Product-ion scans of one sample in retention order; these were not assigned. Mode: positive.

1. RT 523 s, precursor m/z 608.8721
(158.964 14%) (190.942 19%) (200.950 100%) (201.953 16%) (220.930 10%) (226.951 14%) (263.135 17%) (283.263 19%) (293.159 6%) (310.925 11%) (329.174 12%) (336.932 16%) (337.938 13%) (362.925 12%) (416.877 6%) (421.371 12%) (431.353 9%) (458.199 12%) (473.296 15%) (474.431 5%) (493.276 12%) (532.165 6%) (580.187 13%) (591.541 9%) (605.397 11%) (606.387 12%)

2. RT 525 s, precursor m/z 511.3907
(158.965 3%) (181.087 4%) (200.949 5%) (280.233 6%) (339.146 5%) (347.198 5%) (361.149 5%) (445.743 2%) (448.225 4%) (451.869 4%) (457.198 4%) (467.796 5%) (469.359 4%) (496.291 4%) (503.946 2%) (505.556 3%) (511.397 100%)

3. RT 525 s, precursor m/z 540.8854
(97.107 22%) (107.967 12%) (158.930 22%) (158.960 21%) (160.964 16%) (183.020 6%) (200.949 100%) (226.952 12%) (243.937 22%) (268.880 17%) (283.203 15%) (323.039 17%) (336.936 14%) (341.245 17%) (437.187 11%) (470.839 13%) (475.298 14%) (504.840 6%) (514.247 6%) (523.358 15%) (531.324 10%) (538.283 8%) (538.833 19%)

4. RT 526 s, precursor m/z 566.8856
(90.977 15%) (157.099 11%) (158.963 40%) (159.114 11%) (159.976 8%) (160.034 7%) (160.967 8%) (172.127 11%) (176.968 7%) (193.124 7%) (212.145 6%) (226.948 100%) (227.961 9%) (228.953 8%) (230.927 8%) (277.172 20%) (279.198 8%) (288.929 9%) (346.205 7%) (356.922 7%) (368.879 7%) (405.368 9%) (432.238 12%) (464.239 9%) (473.392 6%) (501.345 12%) (547.363 10%) (564.495 7%)

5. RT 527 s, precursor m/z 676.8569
(200.950 100%) (203.192 17%) (213.085 11%) (226.953 16%) (243.937 20%) (294.938 11%) (336.922 44%) (338.121 11%) (342.203 10%) (362.922 25%) (404.251 17%) (404.925 16%) (407.144 16%) (408.148 14%) (408.770 10%) (430.927 13%) (441.313 12%) (448.896 10%) (480.197 13%) (599.467 11%) (605.378 14%) (637.424 13%) (642.928 18%) (673.490 10%) (674.497 11%) (674.539 10%) (675.040 12%) (675.264 76%)

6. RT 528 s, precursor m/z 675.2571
(123.080 39%) (174.932 29%) (200.949 83%) (201.982 31%) (226.953 100%) (264.933 37%) (265.968 46%) (268.937 63%) (276.237 29%) (316.162 29%) (317.133 33%) (327.044 29%) (336.928 33%) (362.937 34%) (365.318 40%) (371.180 30%) (378.919 29%) (386.277 36%) (391.170 29%) (404.912 59%) (407.136 93%) (408.142 32%) (410.131 33%) (478.232 38%) (482.139 33%) (487.310 36%) (540.628 37%) (643.442 42%)

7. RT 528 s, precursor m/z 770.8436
(158.963 30%) (184.072 14%) (200.948 18%) (226.952 100%) (227.958 14%) (228.950 15%) (241.148 14%) (265.951 20%) (294.945 23%) (341.235 15%) (347.910 15%) (353.164 12%) (362.934 15%) (366.319 21%) (430.909 22%) (434.019 11%) (472.907 18%) (498.920 14%) (500.250 11%) (540.877 12%) (558.858 12%) (567.904 14%) (605.270 12%) (645.115 12%) (713.538 12%) (736.424 12%) (755.464 17%) (767.629 16%)

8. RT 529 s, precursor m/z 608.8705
(158.966 16%) (200.952 100%) (201.960 21%) (202.959 18%) (211.109 14%) (226.955 12%) (230.924 18%) (231.209 13%) (240.975 12%) (242.941 12%) (265.967 15%) (266.250 11%) (336.927 36%) (338.919 14%) (359.963 11%) (381.209 13%) (385.898 12%) (391.245 12%) (391.336 14%) (435.326 14%) (492.274 13%) (502.362 12%) (524.822 12%) (538.289 12%) (564.245 14%) (606.270 12%) (606.440 15%) (606.794 14%)

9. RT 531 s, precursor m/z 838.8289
(158.968 16%) (184.078 14%) (227.964 19%) (296.064 14%) (352.911 11%) (359.904 11%) (362.923 43%) (363.916 16%) (383.299 15%) (386.880 14%) (414.857 13%) (430.915 100%) (431.908 17%) (456.855 13%) (463.361 14%) (472.899 13%) (477.337 12%) (478.229 19%) (483.343 14%) (501.351 15%) (546.838 13%) (566.920 17%) (612.850 16%) (634.883 16%) (709.844 18%) (731.255 12%) (783.838 11%) (788.844 11%)

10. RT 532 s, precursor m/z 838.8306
(158.965 15%) (200.951 29%) (226.949 45%) (227.955 27%) (285.916 18%) (294.935 45%) (295.119 13%) (362.923 100%) (411.143 13%) (416.979 12%) (427.876 14%) (430.918 75%) (436.885 13%) (463.755 13%) (479.369 12%) (496.895 14%) (498.900 20%) (566.886 20%) (572.839 17%) (575.180 14%) (582.876 15%) (586.861 16%) (640.957 15%) (705.671 16%) (745.830 12%) (788.480 14%) (834.602 14%) (835.546 15%)

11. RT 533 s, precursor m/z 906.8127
(127.113 15%) (158.962 17%) (182.999 15%) (226.950 33%) (273.225 14%) (294.934 30%) (312.958 14%) (354.899 16%) (356.892 14%) (362.921 37%) (369.216 19%) (395.219 20%) (401.336 11%) (430.916 100%) (437.201 19%) (446.900 12%) (481.297 15%) (498.897 52%) (566.896 31%) (566.966 13%) (570.897 16%) (585.261 15%) (634.870 20%) (691.825 16%) (834.154 15%) (860.652 19%) (903.789 14%) (906.825 16%)

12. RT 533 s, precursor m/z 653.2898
(107.974 10%) (131.088 10%) (158.964 9%) (200.949 13%) (223.125 9%) (226.947 22%) (242.923 14%) (243.944 8%) (335.294 8%) (336.925 14%) (414.227 8%) (551.234 8%) (565.280 16%) (566.292 100%) (567.292 25%) (568.292 17%) (569.114 8%) (583.893 9%) (593.269 22%) (594.280 14%) (605.266 9%) (607.215 8%) (621.266 16%) (622.278 10%) (623.496 9%) (635.294 13%) (637.298 8%) (653.298 72%)

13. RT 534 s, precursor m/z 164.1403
(98.959 13%) (119.086 19%) (120.081 22%) (133.078 18%) (134.096 43%) (134.162 5%) (135.102 100%) (136.108 14%) (148.111 20%) (149.118 14%) (151.929 7%) (162.130 19%) (164.142 36%)

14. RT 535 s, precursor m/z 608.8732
(142.931 14%) (177.121 15%) (200.952 89%) (226.952 27%) (263.209 12%) (265.970 14%) (266.968 12%) (299.298 13%) (313.214 17%) (326.339 17%) (334.886 15%) (336.926 22%) (338.926 11%) (353.905 17%) (381.838 11%) (393.318 12%) (433.463 12%) (449.234 14%) (461.225 11%) (477.275 11%) (515.255 11%) (547.276 15%) (548.272 16%) (549.278 17%) (566.388 11%) (605.448 15%) (607.295 100%) (608.864 12%)

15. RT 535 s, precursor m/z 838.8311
(90.975 12%) (158.958 11%) (226.950 62%) (227.964 14%) (242.916 19%) (255.215 14%) (280.890 12%) (294.930 14%) (306.122 19%) (336.929 13%) (362.927 37%) (363.927 15%) (408.013 37%) (430.916 100%) (431.914 15%) (439.342 20%) (453.513 12%) (475.477 13%) (498.906 17%) (540.854 12%) (566.880 18%) (613.036 18%) (625.850 12%) (625.885 15%) (634.882 17%) (638.278 14%) (668.407 13%) (818.700 12%)

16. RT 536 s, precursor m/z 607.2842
(143.028 9%) (149.128 7%) (158.958 6%) (197.971 8%) (200.950 100%) (201.957 7%) (226.946 10%) (264.932 8%) (265.970 9%) (268.948 9%) (312.932 8%) (329.235 7%) (336.927 16%) (404.918 7%) (449.308 7%) (459.238 7%) (461.249 12%) (462.242 9%) (469.359 9%) (487.388 7%) (537.355 8%) (540.339 7%) (547.269 10%) (548.279 7%) (578.859 7%) (592.271 6%) (605.387 11%) (607.289 92%)

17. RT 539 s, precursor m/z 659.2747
(148.932 51%) (174.139 61%) (197.972 68%) (200.951 49%) (238.077 100%) (244.925 61%) (258.994 50%) (262.894 51%) (270.990 55%) (294.945 88%) (336.930 62%) (362.926 46%) (387.143 62%) (439.218 39%) (466.223 66%) (478.777 53%) (522.332 42%) (527.448 50%) (573.254 41%) (595.242 53%) (611.526 50%) (614.240 57%) (617.189 68%) (627.271 51%) (628.064 72%) (628.270 71%) (630.276 59%) (631.130 57%)

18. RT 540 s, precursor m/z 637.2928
(158.963 15%) (216.920 9%) (226.952 100%) (227.964 9%) (249.113 11%) (269.962 8%) (294.942 12%) (329.235 8%) (344.312 7%) (497.304 9%) (499.383 10%) (503.305 8%) (504.413 9%) (517.322 10%) (519.312 8%) (545.267 16%) (546.270 10%) (547.248 9%) (566.190 8%) (573.292 8%) (605.164 9%) (605.295 11%) (606.279 13%) (634.148 8%) (634.519 7%) (635.164 16%) (635.414 10%) (635.500 13%)

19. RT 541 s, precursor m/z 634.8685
(90.978 9%) (158.963 35%) (181.948 8%) (187.065 8%) (225.169 8%) (226.951 100%) (227.952 17%) (249.150 11%) (277.187 8%) (290.911 12%) (317.203 11%) (330.241 10%) (362.925 11%) (363.001 8%) (430.911 9%) (439.196 9%) (455.235 9%) (514.320 10%) (564.329 9%) (575.475 9%) (598.420 8%) (605.269 9%) (615.319 9%) (631.303 9%) (632.489 8%) (633.140 12%) (633.177 9%) (633.345 8%)

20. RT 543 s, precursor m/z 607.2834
(128.951 14%) (158.958 10%) (200.950 100%) (226.951 19%) (247.131 9%) (265.962 12%) (268.935 12%) (273.179 10%) (277.173 12%) (310.926 9%) (318.207 10%) (336.926 20%) (337.919 8%) (404.911 9%) (416.198 8%) (439.225 14%) (476.292 11%) (487.995 10%) (497.307 10%) (505.234 11%) (514.396 8%) (547.270 22%) (548.269 19%) (571.471 10%) (592.267 9%) (605.260 8%) (605.379 13%) (607.287 30%)

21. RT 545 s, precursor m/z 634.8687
(158.961 28%) (164.919 21%) (194.110 8%) (200.960 11%) (215.128 8%) (226.952 100%) (227.949 10%) (228.958 12%) (291.905 9%) (294.942 11%) (294.997 8%) (301.213 8%) (310.194 10%) (311.928 10%) (331.223 9%) (345.171 9%) (362.867 14%) (362.925 10%) (391.286 8%) (517.340 10%) (529.403 9%) (577.384 9%) (591.278 8%) (591.321 13%) (598.404 11%) (615.485 11%) (618.234 11%) (633.168 8%)

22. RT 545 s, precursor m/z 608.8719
(106.951 15%) (123.085 15%) (124.081 17%) (147.999 15%) (158.971 17%) (200.953 100%) (226.953 60%) (242.930 13%) (245.237 13%) (265.981 13%) (268.930 20%) (269.152 20%) (286.908 17%) (335.810 16%) (336.925 45%) (337.918 17%) (338.935 15%) (349.202 16%) (359.281 18%) (375.285 12%) (378.918 14%) (405.911 13%) (510.264 18%) (519.263 12%) (547.275 20%) (548.288 23%) (580.310 15%) (607.296 30%)

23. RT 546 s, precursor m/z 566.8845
(93.077 10%) (121.102 10%) (125.098 11%) (133.100 12%) (135.112 10%) (143.085 12%) (145.103 9%) (147.118 12%) (157.099 12%) (158.965 55%) (162.136 10%) (173.127 11%) (183.117 12%) (196.137 11%) (197.134 10%) (223.144 10%) (225.160 16%) (226.175 12%) (226.951 100%) (232.125 10%) (251.169 11%) (264.193 10%) (267.217 12%) (272.201 11%) (277.185 10%) (338.262 10%) (382.269 10%) (549.412 11%)

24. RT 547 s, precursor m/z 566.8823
(107.085 11%) (119.084 19%) (121.066 11%) (121.098 10%) (134.110 12%) (157.099 10%) (158.962 71%) (161.098 10%) (161.134 10%) (180.095 11%) (183.117 11%) (187.150 11%) (195.116 12%) (197.136 20%) (199.144 10%) (212.148 10%) (213.167 17%) (226.951 100%) (226.995 11%) (227.142 9%) (239.178 10%) (244.174 9%) (269.191 12%) (305.218 12%) (324.238 11%) (391.245 11%) (531.179 11%) (565.318 11%)

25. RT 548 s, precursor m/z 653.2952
(158.962 17%) (174.935 8%) (200.952 9%) (226.956 53%) (243.941 8%) (291.177 11%) (310.933 8%) (311.931 9%) (319.224 9%) (328.919 7%) (462.860 7%) (479.242 8%) (503.251 9%) (504.260 9%) (536.271 10%) (549.536 11%) (579.266 27%) (580.263 16%) (581.262 13%) (585.464 8%) (593.252 9%) (594.285 30%) (596.279 8%) (610.335 11%) (621.270 15%) (622.276 11%) (651.455 15%) (653.302 100%)

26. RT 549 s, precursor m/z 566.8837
(90.977 16%) (146.103 6%) (147.122 8%) (155.080 6%) (158.964 48%) (173.133 7%) (189.158 7%) (197.123 7%) (200.949 7%) (201.125 10%) (207.117 7%) (216.187 7%) (216.928 8%) (225.162 9%) (226.950 100%) (227.953 12%) (242.187 8%) (263.176 7%) (265.194 8%) (277.162 7%) (294.304 7%) (323.232 11%) (337.198 7%) (476.373 7%) (499.380 6%) (536.275 9%) (539.229 7%) (551.260 9%)

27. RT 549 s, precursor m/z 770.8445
(158.962 39%) (226.953 100%) (227.945 17%) (256.162 13%) (294.854 12%) (294.947 27%) (329.242 18%) (336.920 13%) (360.326 26%) (361.335 38%) (362.927 31%) (363.927 12%) (430.834 12%) (430.919 35%) (437.174 15%) (439.950 22%) (443.279 16%) (447.906 12%) (487.229 16%) (498.911 29%) (521.310 19%) (530.850 15%) (611.379 19%) (621.479 20%) (720.206 15%) (728.831 13%) (738.209 17%) (749.625 18%)

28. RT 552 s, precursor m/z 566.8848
(145.100 14%) (158.964 71%) (159.116 7%) (172.099 10%) (174.079 12%) (191.060 9%) (210.138 11%) (223.143 10%) (224.933 11%) (225.166 10%) (226.950 100%) (227.946 9%) (246.131 11%) (294.941 19%) (316.219 11%) (393.284 11%) (394.306 12%) (413.277 14%) (477.323 8%) (493.211 8%) (496.312 14%) (505.264 19%) (506.246 8%) (508.228 10%) (527.072 9%) (536.268 8%) (536.342 9%) (564.268 15%)

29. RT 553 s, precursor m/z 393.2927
(89.888 12%) (149.022 100%) (150.023 14%) (150.974 7%) (158.966 8%) (167.036 9%) (168.040 10%) (243.130 5%) (281.173 10%) (282.167 10%) (334.126 7%) (391.249 7%) (393.294 15%)

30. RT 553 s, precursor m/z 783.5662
(158.962 2%) (171.009 2%) (200.951 2%) (226.951 10%) (267.280 2%) (301.142 2%) (303.170 2%) (336.936 2%) (378.915 2%) (393.297 100%) (394.302 30%) (394.461 2%) (395.066 3%) (395.302 4%) (395.425 2%) (413.267 71%) (414.270 23%) (415.272 2%) (430.081 2%) (430.908 3%) (431.998 2%) (442.887 2%) (521.340 2%) (582.602 2%) (598.143 2%) (623.433 2%) (647.463 2%) (649.282 2%)

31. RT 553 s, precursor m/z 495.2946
(105.069 18%) (158.965 50%) (200.954 12%) (215.185 14%) (217.926 13%) (220.932 14%) (226.949 30%) (227.063 6%) (319.192 10%) (320.352 5%) (343.146 7%) (381.283 10%) (381.804 12%) (397.303 14%) (429.322 16%) (431.188 13%) (431.291 14%) (454.370 12%) (455.363 13%) (466.261 14%) (471.346 7%) (493.211 12%) (495.302 100%)

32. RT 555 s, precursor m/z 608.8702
(133.980 11%) (159.959 9%) (193.166 10%) (200.951 100%) (200.989 15%) (201.952 11%) (226.953 32%) (235.100 12%) (265.953 10%) (268.967 16%) (269.113 11%) (291.888 13%) (311.243 11%) (329.249 11%) (336.926 19%) (362.943 13%) (393.308 16%) (394.316 10%) (413.311 10%) (423.312 17%) (446.890 13%) (452.867 11%) (502.775 17%) (521.333 10%) (551.149 14%) (571.028 11%) (573.299 12%) (606.430 11%)

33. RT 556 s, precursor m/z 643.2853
(75.055 75%) (109.104 59%) (158.966 100%) (216.926 59%) (226.947 48%) (227.953 46%) (242.926 66%) (243.929 64%) (249.157 59%) (282.197 45%) (294.932 48%) (303.989 44%) (311.288 63%) (318.244 58%) (362.927 63%) (365.898 49%) (368.873 53%) (369.271 51%) (371.173 51%) (375.183 43%) (376.952 65%) (378.916 46%) (404.921 81%) (481.263 44%) (490.225 51%) (585.436 47%) (641.402 52%) (641.498 46%)

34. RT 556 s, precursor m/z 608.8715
(158.960 13%) (200.952 100%) (201.966 12%) (226.951 12%) (228.948 10%) (236.132 16%) (242.926 8%) (265.968 10%) (268.937 13%) (270.982 12%) (309.143 14%) (336.222 13%) (336.935 24%) (378.259 10%) (400.847 8%) (404.917 10%) (413.278 8%) (467.307 12%) (470.471 8%) (514.877 12%) (531.290 8%) (541.908 13%) (546.411 10%) (547.337 9%) (605.402 8%) (606.384 10%) (606.433 8%) (606.512 9%)

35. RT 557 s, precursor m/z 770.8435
(158.961 25%) (226.949 100%) (227.952 14%) (265.965 12%) (294.935 43%) (297.130 14%) (333.207 10%) (362.927 73%) (363.913 12%) (363.947 12%) (373.228 12%) (378.917 12%) (404.913 12%) (414.277 11%) (430.924 41%) (430.990 13%) (431.911 14%) (441.900 16%) (443.265 16%) (468.194 10%) (498.910 17%) (545.313 11%) (625.354 12%) (697.170 13%) (705.508 13%) (711.415 14%) (749.494 16%) (767.493 11%)

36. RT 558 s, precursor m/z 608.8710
(107.967 10%) (129.986 8%) (150.972 8%) (158.966 11%) (200.864 8%) (200.951 100%) (201.963 6%) (202.963 7%) (226.954 24%) (226.981 7%) (237.157 6%) (239.964 6%) (265.963 10%) (268.935 7%) (270.974 8%) (271.114 7%) (281.111 9%) (336.944 6%) (340.964 6%) (404.905 7%) (408.883 4%) (453.056 9%) (466.915 5%) (472.908 8%) (534.239 5%) (576.518 4%) (606.394 5%) (606.438 6%)

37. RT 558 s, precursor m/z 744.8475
(158.962 16%) (200.951 64%) (226.951 47%) (275.160 15%) (276.936 16%) (322.179 16%) (333.955 18%) (335.244 21%) (336.928 100%) (337.924 17%) (350.269 22%) (360.341 16%) (362.924 26%) (378.906 17%) (404.913 33%) (406.894 18%) (406.922 14%) (469.935 17%) (514.899 17%) (523.839 13%) (582.889 16%) (583.929 18%) (638.884 20%) (685.423 17%) (700.822 15%) (724.613 15%) (742.509 23%) (742.997 18%)

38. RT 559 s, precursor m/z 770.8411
(111.115 15%) (151.129 17%) (158.965 14%) (159.964 13%) (226.954 100%) (227.954 13%) (229.955 18%) (231.204 16%) (243.939 13%) (294.941 62%) (294.997 12%) (362.927 84%) (363.927 13%) (393.288 11%) (427.161 12%) (430.917 53%) (431.921 13%) (432.923 12%) (500.430 15%) (501.343 12%) (507.337 12%) (566.873 15%) (624.877 14%) (637.298 12%) (666.420 16%) (667.392 15%) (738.773 12%) (768.510 12%)

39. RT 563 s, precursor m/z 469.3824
(52.957 8%) (129.988 14%) (134.100 9%) (158.961 8%) (176.005 5%) (177.047 8%) (197.974 9%) (200.954 12%) (207.097 10%) (238.910 10%) (265.958 10%) (310.919 7%) (467.224 7%) (467.300 10%) (469.387 100%)

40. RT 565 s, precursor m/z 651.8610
(129.988 20%) (148.013 15%) (158.960 18%) (174.956 16%) (176.963 16%) (226.948 100%) (227.958 18%) (239.960 13%) (243.941 40%) (259.933 19%) (261.105 13%) (268.932 13%) (294.941 16%) (310.924 25%) (336.928 13%) (337.002 20%) (361.316 17%) (378.920 18%) (383.185 14%) (438.192 14%) (446.904 22%) (464.265 17%) (472.920 17%) (498.306 14%) (514.884 19%) (519.206 13%) (567.454 15%) (583.380 14%)

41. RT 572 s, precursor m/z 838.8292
(123.117 12%) (158.963 32%) (226.950 95%) (227.949 11%) (294.934 17%) (311.923 11%) (362.924 51%) (363.929 12%) (364.918 23%) (394.283 11%) (404.912 13%) (410.889 11%) (430.774 13%) (430.820 11%) (430.853 16%) (430.915 100%) (465.204 13%) (484.362 12%) (498.899 76%) (499.871 10%) (500.898 11%) (505.314 11%) (540.868 12%) (566.890 21%) (567.904 15%) (719.835 11%) (832.808 10%) (835.579 12%)

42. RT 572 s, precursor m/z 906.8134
(158.965 17%) (226.953 85%) (242.928 14%) (265.964 20%) (294.954 16%) (325.214 19%) (362.926 100%) (363.942 16%) (430.919 99%) (433.927 15%) (479.120 14%) (498.899 53%) (499.908 15%) (500.926 17%) (523.341 16%) (530.843 17%) (566.888 31%) (567.174 16%) (567.411 17%) (567.895 17%) (568.890 17%) (581.996 13%) (634.887 15%) (637.285 29%) (674.543 16%) (704.893 15%) (707.268 15%) (904.506 15%)

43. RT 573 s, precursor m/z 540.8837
(124.997 10%) (133.002 3%) (140.958 13%) (158.963 6%) (200.949 100%) (202.953 7%) (226.947 22%) (230.918 6%) (241.074 4%) (242.928 8%) (251.161 9%) (265.954 5%) (266.968 8%) (299.122 6%) (310.908 6%) (310.939 8%) (336.923 10%) (375.954 6%) (397.303 10%) (404.916 5%) (428.275 9%) (448.892 10%) (475.333 10%) (495.263 7%) (498.391 7%) (538.385 6%) (539.295 7%) (539.337 9%)

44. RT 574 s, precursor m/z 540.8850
(128.953 13%) (129.991 9%) (200.952 100%) (202.954 9%) (202.988 7%) (217.088 7%) (221.233 7%) (226.950 10%) (229.747 7%) (239.948 9%) (243.951 10%) (266.976 8%) (268.930 5%) (273.891 10%) (291.150 8%) (310.916 5%) (327.243 10%) (337.936 6%) (379.119 6%) (406.120 8%) (411.225 11%) (424.340 10%) (475.322 5%) (479.772 6%) (492.391 6%) (504.324 8%) (537.788 5%) (539.187 9%)

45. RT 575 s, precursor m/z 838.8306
(158.958 17%) (162.048 14%) (173.083 12%) (184.076 19%) (226.952 100%) (294.941 18%) (325.841 12%) (362.927 86%) (363.924 15%) (394.292 14%) (395.231 15%) (397.087 19%) (398.111 12%) (414.259 13%) (415.154 12%) (430.917 84%) (442.303 14%) (464.868 19%) (472.910 16%) (493.253 16%) (498.907 15%) (499.912 22%) (503.186 12%) (505.873 12%) (566.894 12%) (566.929 13%) (745.051 13%) (777.774 15%)

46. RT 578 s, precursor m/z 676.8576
(184.079 14%) (200.953 100%) (201.958 12%) (218.104 14%) (226.952 45%) (266.965 12%) (333.953 19%) (336.928 59%) (340.914 12%) (362.941 14%) (394.300 13%) (404.918 15%) (409.199 14%) (431.963 16%) (441.931 12%) (466.522 14%) (472.905 16%) (498.825 12%) (511.205 17%) (515.891 14%) (544.372 14%) (560.467 14%) (561.448 12%) (566.875 12%) (582.869 15%) (610.948 14%) (673.499 15%) (674.300 14%)

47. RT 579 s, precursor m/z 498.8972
(90.977 4%) (91.980 5%) (104.990 4%) (141.986 4%) (149.059 4%) (158.965 100%) (159.207 3%) (160.967 4%) (161.114 3%) (174.039 4%) (207.101 5%) (226.949 72%) (227.953 12%) (230.835 2%) (267.161 4%) (294.939 3%) (343.845 5%) (363.800 3%) (363.936 4%) (430.335 5%) (431.925 4%) (433.354 3%) (435.208 3%) (437.348 3%) (441.224 4%) (497.261 5%) (497.308 4%)

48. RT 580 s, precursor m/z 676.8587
(129.988 14%) (200.950 27%) (226.947 32%) (228.952 16%) (250.164 19%) (265.959 25%) (267.129 17%) (268.955 14%) (270.978 16%) (278.907 21%) (326.902 14%) (336.932 100%) (338.943 16%) (362.927 14%) (404.913 75%) (405.924 13%) (420.169 16%) (430.919 13%) (472.901 23%) (474.915 17%) (498.909 13%) (537.442 18%) (540.896 21%) (582.897 15%) (583.887 15%) (584.792 13%) (634.872 25%) (675.266 13%)

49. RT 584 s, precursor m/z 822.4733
(150.122 43%) (158.968 48%) (200.960 55%) (226.946 100%) (242.929 45%) (349.938 34%) (352.886 34%) (378.929 31%) (379.212 35%) (379.925 71%) (390.334 34%) (394.307 37%) (414.931 46%) (420.883 33%) (430.921 31%) (462.870 38%) (475.887 42%) (482.946 40%) (487.141 34%) (533.049 33%) (535.348 44%) (540.906 48%) (547.859 30%) (567.969 37%) (760.624 33%) (791.604 31%) (806.456 43%) (812.818 40%)

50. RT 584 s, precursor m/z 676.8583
(90.975 12%) (108.950 14%) (169.030 10%) (174.936 12%) (197.975 11%) (200.953 100%) (226.950 24%) (242.927 11%) (249.176 11%) (268.941 13%) (336.926 49%) (337.929 11%) (357.240 10%) (362.929 14%) (386.924 11%) (404.916 11%) (410.302 10%) (422.902 11%) (430.913 10%) (462.390 10%) (466.538 12%) (472.913 11%) (514.889 11%) (544.863 12%) (607.802 13%) (635.519 10%) (673.513 12%) (675.343 10%)

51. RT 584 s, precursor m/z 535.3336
(121.099 17%) (129.985 30%) (142.940 100%) (144.935 18%) (158.863 24%) (158.965 28%) (200.948 21%) (216.918 28%) (226.952 74%) (227.950 15%) (228.951 26%) (230.934 19%) (234.895 24%) (241.220 15%) (243.942 21%) (261.145 15%) (265.972 18%) (302.977 15%) (312.206 21%) (318.788 19%) (329.241 21%) (355.162 23%) (403.309 13%) (479.384 20%) (487.334 13%) (532.388 23%) (533.348 20%) (533.398 16%)

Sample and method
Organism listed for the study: Scleractinia
Acquired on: maXis
Preparation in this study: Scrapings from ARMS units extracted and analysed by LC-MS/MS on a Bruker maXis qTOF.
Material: ARMS unit scrapings
Setting: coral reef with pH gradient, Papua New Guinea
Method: maXis qTOF LC-MS
Title: Papua New Guinea pH gradient ARMS
